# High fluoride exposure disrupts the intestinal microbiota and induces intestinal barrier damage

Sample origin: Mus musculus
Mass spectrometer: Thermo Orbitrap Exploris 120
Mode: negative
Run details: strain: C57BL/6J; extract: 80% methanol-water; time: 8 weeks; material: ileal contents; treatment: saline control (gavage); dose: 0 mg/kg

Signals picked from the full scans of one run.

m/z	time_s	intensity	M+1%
593.3586	283	1.7e6	51
501.2614	283	8.6e5	-
935.5541	283	8.1e5	-
555.2106	283	7.5e5	-
808.5069	283	5.2e5	-
962.6359	284	2.2e6	46
634.3040	284	2.1e6	38
136.8913	284	1.6e6	-
465.3216	284	1.5e6	33
423.2739	284	1.4e6	34
960.6185	284	1.2e6	-
195.8105	284	1.2e6	-
481.3160	284	1.1e6	-
519.3442	284	8.1e5	-
512.3296	284	4.9e5	-
779.5770	284	4.8e5	-
371.2905	284	2.5e6	20
654.2726	284	2.1e6	47
197.8075	284	1.6e6	-
513.2886	284	1.4e6	-
598.2137	284	1.4e6	40
199.8045	284	8.0e5	-
135.8945	284	6.7e5	-
489.3209	284	6.4e5	38
153.8682	284	5.1e5	-
489.2487	284	1.3e6	27
467.2640	284	1.0e6	-
505.3151	284	8.8e5	-
540.3350	284	7.6e5	-
535.2896	284	7.5e5	-
534.3006	284	7.1e5	-
277.7696	284	6.1e5	-
295.6087	284	5.4e5	-
467.2094	284	5.2e5	-
631.2230	284	5.2e5	46
503.3001	284	4.9e5	-
253.1440	285	3.2e6	14
500.2919	285	3.1e6	-
517.3161	285	2.8e6	31
478.3163	285	2.1e6	28
